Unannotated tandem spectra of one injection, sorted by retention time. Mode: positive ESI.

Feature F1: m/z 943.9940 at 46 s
strong (>30%): 943.9932
medium (5-30%): 592.6831 728.6724 736.7961 761.7619 878.2811
weak (<5%): 285.8348

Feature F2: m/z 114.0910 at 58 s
strong (>30%): 114.0917
medium (5-30%): 96.0811

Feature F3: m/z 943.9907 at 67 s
strong (>30%): 943.9974
medium (5-30%): 624.0037 665.2882 732.6884 901.4494 922.0142

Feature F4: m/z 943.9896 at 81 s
strong (>30%): 943.9858
medium (5-30%): 458.7953 480.2578 644.7226 649.8044 714.0539 778.7899 814.8609 830.6953 872.6884 893.0434 919.0163
weak (<5%): 870.6658

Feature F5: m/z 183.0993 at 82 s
strong (>30%): 183.0988
medium (5-30%): 88.9285 100.9311 113.9439 123.9832 125.9802 141.9539 141.9727 145.9293 157.1430 159.9652 177.9800
weak (<5%): 98.1179

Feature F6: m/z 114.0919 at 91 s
strong (>30%): 114.0926
medium (5-30%): 114.0653

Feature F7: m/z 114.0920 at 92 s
strong (>30%): 114.0916

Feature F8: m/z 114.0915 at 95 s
strong (>30%): 114.0918
medium (5-30%): 96.0811

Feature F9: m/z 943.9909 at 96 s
strong (>30%): 390.9155 943.9938
medium (5-30%): 122.9501 211.0988 307.1049 338.1262 401.9303 549.8944 573.9977 660.7452 723.3124 761.6360 790.7632

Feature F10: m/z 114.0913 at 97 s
strong (>30%): 114.0918
medium (5-30%): 96.0773

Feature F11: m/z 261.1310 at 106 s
strong (>30%): 261.1302
medium (5-30%): 126.0967 150.0699 171.1136 177.9511 178.1212 188.0746 210.0756 233.0805 243.0819 245.1979 251.9198 253.2364

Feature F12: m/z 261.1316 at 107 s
strong (>30%): 261.1292
medium (5-30%): 115.0777 193.0032 225.1468 233.0682 235.0242 242.9452 243.0415

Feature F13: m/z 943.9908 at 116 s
strong (>30%): 943.9893
medium (5-30%): 224.0936 310.9736 316.1078 325.2119 562.5995 653.8682 657.8463 686.7870 688.8553 707.1965 722.1724 724.9955 835.6694 855.4332 864.5320 922.0212
weak (<5%): 807.1836

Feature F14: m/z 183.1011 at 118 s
strong (>30%): 143.9946 159.9682 183.0974
medium (5-30%): 88.9343 95.0883 125.0635 142.0489 157.9707 159.8107 162.0110 165.0860 177.9804

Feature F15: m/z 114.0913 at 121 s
strong (>30%): 114.0919
medium (5-30%): 96.0871

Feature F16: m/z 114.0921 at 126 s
strong (>30%): 114.0917
medium (5-30%): 97.0675

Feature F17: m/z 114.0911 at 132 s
strong (>30%): 95.0260 114.0914

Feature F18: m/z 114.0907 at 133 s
strong (>30%): 114.0917
medium (5-30%): 113.0232 114.1098 114.3035

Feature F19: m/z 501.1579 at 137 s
strong (>30%): 501.1594
medium (5-30%): 498.1410
weak (<5%): 157.1009 195.0117 197.1254 209.0840 219.0571 223.0543 251.0578 268.0732 293.0447 317.0999 351.1019 369.1155 374.1216 403.9211 416.9970 417.0743 462.1807 471.1071 499.1015 499.1505

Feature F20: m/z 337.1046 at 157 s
strong (>30%): 337.1078
medium (5-30%): 86.0951 101.0593 172.1258 184.0704 235.0791 243.0881 284.1906 300.1264 306.1038 314.0147 319.1312 321.0731 335.2027

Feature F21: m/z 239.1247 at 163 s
strong (>30%): 99.0771 99.1168 117.0861 175.0066 181.0809 219.0363 221.0705 239.1255

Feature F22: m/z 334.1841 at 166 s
strong (>30%): 112.0748 334.1853
medium (5-30%): 98.9801 113.0575 116.0712 130.9643 149.0592 156.1389 263.2369 273.0687 275.1690 283.1847 284.0768 296.9096 297.1259 306.1843 317.1672 318.2001 319.2845 320.1107 323.3899 324.3827

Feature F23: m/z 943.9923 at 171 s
strong (>30%): 836.1517 943.9866
medium (5-30%): 175.0250 221.1190 251.1554 267.0794 277.1080 440.9712 442.9599 495.1005 519.0911 584.3203 588.9267 620.1539 629.2249 652.1217 655.0390 657.3193 771.6321 805.0338 848.5959 923.0905

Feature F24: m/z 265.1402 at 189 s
strong (>30%): 265.1409
medium (5-30%): 117.0688 173.0127 173.0493 185.1148 197.1168 201.1240 209.1270 225.0363 249.1427 249.1836 261.7782

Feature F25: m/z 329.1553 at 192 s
strong (>30%): 110.0685 140.0812 151.0353 166.1334 167.0381 171.0983 213.0741 220.0724 235.0430 255.0560 276.9064 277.9778 283.1180 289.1647 295.1317 311.2302

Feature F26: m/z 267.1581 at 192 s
strong (>30%): 267.1542
medium (5-30%): 97.0638 187.0712 198.1447 231.0180 237.9494 248.9421 249.0081

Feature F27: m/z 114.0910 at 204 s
strong (>30%): 114.0912
medium (5-30%): 84.9625

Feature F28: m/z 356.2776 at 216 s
strong (>30%): 253.1415 356.2807
medium (5-30%): 93.0237 137.0942 168.2059 181.0783 229.1660 239.9284 266.0716 281.8925 307.2235 312.1404 325.2404 338.9176 341.2607 354.2358 354.6857

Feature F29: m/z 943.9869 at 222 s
strong (>30%): 734.0688 943.9980
medium (5-30%): 222.0470 264.9714 297.1119 298.1701 336.1770 381.3902 387.1131 436.0754 447.1149 450.9805 465.5258 644.3945 660.1459 733.1033 764.6006 791.5356 889.7977 902.3522 910.8188 913.3148

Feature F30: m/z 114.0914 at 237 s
strong (>30%): 114.0930

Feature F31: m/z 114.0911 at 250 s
strong (>30%): 114.0933
medium (5-30%): 114.1140

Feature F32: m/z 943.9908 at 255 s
strong (>30%): 943.9926
medium (5-30%): 229.9232 274.9971 289.1270 354.9932 355.1096 458.1136 505.2777 529.3137 548.2702 560.6686 588.9608 609.1688 612.7079 667.2518 670.2388 756.0565 768.5211 777.7629 822.1203 913.1525 940.9835

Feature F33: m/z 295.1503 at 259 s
strong (>30%): 295.1543
medium (5-30%): 90.9741 124.0454 209.9167 215.0198 234.9325 237.1232 245.0387 267.0891 271.0417 273.0716 276.2533 279.1737 293.1670

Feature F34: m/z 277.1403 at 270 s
strong (>30%): 201.0406 207.0557 219.0509 235.0944 248.9415 252.1378 277.1440
medium (5-30%): 255.2527

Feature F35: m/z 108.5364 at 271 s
strong (>30%): 89.5117 99.5316
medium (5-30%): 98.5150 99.0137

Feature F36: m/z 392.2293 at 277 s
strong (>30%): 113.0594
medium (5-30%): 97.0988 149.0201 151.0961 167.0351 179.0658 207.0986 228.9757 255.0076 266.1037 291.1178 318.0930 320.8730 334.8562 344.8640 355.1429 360.2615 362.4041 390.3756 392.2241
weak (<5%): 129.0657

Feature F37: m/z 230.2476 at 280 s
strong (>30%): 99.9872 139.1140 179.1407 194.0701 212.2375

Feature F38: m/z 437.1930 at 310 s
strong (>30%): 437.1910
medium (5-30%): 133.0990 168.0921 173.1174 225.1109 259.1426 262.1552 265.1171 280.0795 302.9620 303.1284 339.2215 350.4225 360.9271 371.1149 375.0808 399.1636 411.7547 422.2384 426.0445 435.2271 435.2753

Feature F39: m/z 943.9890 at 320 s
strong (>30%): 943.9865
medium (5-30%): 173.0049 281.0739 287.8518 299.8231 400.2590 423.8199 447.2372 505.2509 577.8687 585.0285 616.8112 675.0215 677.1445 680.5951 778.6685 801.7659 808.8528 856.2247 881.0456 887.9396 901.2940

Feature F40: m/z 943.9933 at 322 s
strong (>30%): 407.2343 936.5737 943.9976
medium (5-30%): 287.1297 353.1465 381.0372 403.2335 449.2154 473.1112 485.2036 547.2691 565.9966 712.9442 789.3202 825.2653 848.0701 859.0723 859.4343 863.2508 900.8652 908.4243 941.6696

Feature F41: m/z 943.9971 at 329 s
strong (>30%): 943.9962
medium (5-30%): 194.0843 194.9063 202.1030 261.0480 271.0884 283.0645 345.0870 379.2435 432.2382 444.2823 519.3375 547.6747 564.7609 581.2594 598.3218 664.6271 735.0583 865.7572 879.0506 909.4392 940.8817

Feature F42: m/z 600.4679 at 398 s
strong (>30%): 271.1111 600.4763
medium (5-30%): 111.1198 178.1161 223.1526 229.0788 234.0821 258.2399 305.2025 326.2039 379.6970 383.2793 407.0211 415.2098 439.3466 486.7485 491.2625 527.7577 558.2622 581.3405 583.4240 583.4330

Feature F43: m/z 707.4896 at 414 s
strong (>30%): 707.4896
weak (<5%): 133.0874 142.1697 184.0695 186.0804 261.1532 320.9264 327.3153 382.7794 415.2371 421.2075 427.2371 439.1784 483.3787 501.3006 502.6927 517.2545 523.3004 676.2833 677.1226 693.3873 705.5483

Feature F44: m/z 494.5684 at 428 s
strong (>30%): 494.5658
medium (5-30%): 89.0579 141.1625 177.0754 193.9922 197.2314 210.9163 221.1338 263.2043 270.0263 270.3177 271.3199 285.2752 333.2003 393.3404 413.3311 419.2362 421.2652 439.8344 452.3559 455.3809 466.6951

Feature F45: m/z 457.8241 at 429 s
strong (>30%): 83.0878 89.0609 117.0968 133.0882 177.1020 177.1524 221.1369 255.2083 261.1278 327.1970 333.1892 351.2003 376.2004 377.2131 379.2542 399.8407 411.7874 413.2759 422.2511 434.6626 455.3641 455.8487

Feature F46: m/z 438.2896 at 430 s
strong (>30%): 174.1014 177.1125 189.0424 195.1199 217.1040 371.2492 405.7396 427.3033 438.2834
medium (5-30%): 108.0737 141.1624 184.8818 189.1629 231.1961 377.2046 381.6895 395.3492 398.9767 415.2577 421.3959

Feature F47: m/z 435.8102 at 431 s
strong (>30%): 89.0625 115.1418 125.1368 133.0865 222.1447 239.1607 245.1540 285.2658 289.1674 329.1846 329.3110 353.2203 377.2051 393.2099 398.2411 398.7539 399.2512 409.1725 413.2837 417.2364 420.3500 427.3055

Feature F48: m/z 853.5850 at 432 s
strong (>30%): 853.5920
medium (5-30%): 177.1099 205.1631 237.0620 332.0382 348.9927 354.9931 400.1115 439.0289 474.9443 479.9484 535.1254 539.2749 608.8345 675.9529 773.9962 807.4824 808.0350 808.8922 810.0366 849.6384 850.6583

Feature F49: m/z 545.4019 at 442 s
strong (>30%): 545.4030
medium (5-30%): 113.0551 177.1162 184.0732 233.1900 234.1459 282.1265 283.2784 312.2072 368.1977 377.2364 389.2595 418.9552 463.1914 471.3101 473.2923 482.3818 485.2509 511.8346 521.8628 530.2947 543.3246

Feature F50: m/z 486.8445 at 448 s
strong (>30%): 95.0085 111.1174 113.1334 133.0773 133.1174 174.1539 188.1072 197.0133 243.1035 256.2686 315.2368 342.7039 373.7244 393.2099 397.7564 419.2238 420.2193 478.3323 479.1544 483.2608 484.4260 485.2460

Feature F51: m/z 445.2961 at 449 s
strong (>30%): 445.2970
medium (5-30%): 89.0583 119.0814 133.0809 134.0891 165.0621 177.1059 284.1105 325.8083 329.1780 377.2097 386.3186 390.2820 408.8109 409.3385 419.2328 424.4560 437.2379 442.7761 443.2120 443.3127 443.3441

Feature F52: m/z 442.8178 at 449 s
strong (>30%): 89.0602 133.0855 134.0798 163.9076 174.0833 177.1049 221.1342 225.8709 249.2625 257.0284 284.1340 290.1814 315.1631 324.8062 351.2998 368.3279 393.2107 419.2369 424.4478 434.3140 434.8062 437.2149

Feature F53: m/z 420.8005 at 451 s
strong (>30%): 183.0320 195.0647 267.2036 277.1549 339.2921 340.2795 359.2350 365.8023 377.1978 391.1876 393.2148 405.2433 412.2853 415.2870
medium (5-30%): 173.0811

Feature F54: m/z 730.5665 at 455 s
strong (>30%): 730.5629
medium (5-30%): 89.0600 175.0986 177.1176 184.0729 185.0739 239.1513 256.1090 277.1806 299.2952 327.2109 377.7504 444.9399 579.6019 590.5606 633.4352 635.4567 669.5109 686.4565 713.5517 714.5450 718.5092

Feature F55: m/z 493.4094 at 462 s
strong (>30%): 117.0925 133.0892 135.1032 177.1073 221.1399 268.2850 270.3152 271.3343 283.1856 284.1740 299.2992 363.1670 423.1560 449.7339 465.7021
medium (5-30%): 97.0970 107.0885 268.9999 308.1072 343.3165 402.7130 402.7410

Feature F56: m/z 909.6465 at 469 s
strong (>30%): 909.6497
medium (5-30%): 285.8150 313.9871 448.2997 464.8479 483.3539 538.5546 709.6243 811.5917 821.9443 832.9948 897.4012 905.5809 905.6912 906.6719 907.6257 907.7036
weak (<5%): 381.0409 657.5400

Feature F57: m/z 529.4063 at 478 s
strong (>30%): 529.4072
medium (5-30%): 157.0758 173.1489 264.2683 267.2128 272.1971 306.7976 322.0873 422.7216 462.7583 482.7183 482.8102 507.1369 518.8279 526.3304 526.6157 527.3680
weak (<5%): 420.0073 470.1821 511.0191 512.4063 525.1386

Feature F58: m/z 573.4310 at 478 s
strong (>30%): 573.4307
medium (5-30%): 80.9649 175.0935 268.3012 361.9382 362.9353 378.2425 404.3250 423.7746 457.3209 529.3685 545.9641 570.5923 571.5854
weak (<5%): 138.9471

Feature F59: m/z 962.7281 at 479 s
strong (>30%): 115.1055 724.4851 788.9994 962.7294
medium (5-30%): 173.1541 174.1619 175.1409 291.2064 385.3479 425.3051 485.9308 516.2184 529.2631 531.5012 641.6472 660.4681 794.0251 854.5933 911.6121 922.1467 958.7082 960.7502

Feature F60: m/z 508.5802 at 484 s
strong (>30%): 256.2702 508.5806
medium (5-30%): 256.3009 270.3147 284.2850 394.7562 418.0388 447.7051 456.7425 464.3669 506.5278
weak (<5%): 142.0727

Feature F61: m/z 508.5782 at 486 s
strong (>30%): 508.5806
medium (5-30%): 177.1100 191.9010 227.0185 255.2561 256.2912 257.3060 268.2982 274.9311 284.3352 285.3335 288.1594 339.2843 427.3408 440.7457 461.3118 465.3584 506.0794
weak (<5%): 89.8890

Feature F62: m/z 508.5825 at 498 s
strong (>30%): 508.5809
medium (5-30%): 270.3137 314.7352 328.1595 395.6546 447.2709

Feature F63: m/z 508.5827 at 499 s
strong (>30%): 508.5797
medium (5-30%): 173.1565 256.2594 262.1781 280.8303 284.3286 308.8243 321.0056 322.7992 414.7795 445.3904 493.7016 497.0303

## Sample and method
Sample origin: Homo sapiens
Mass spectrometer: maXis
Time: Week 8
Clinical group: healthy
Method: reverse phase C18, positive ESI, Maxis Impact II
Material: skin swab, lower back
Dataset: Lululemon clothes study
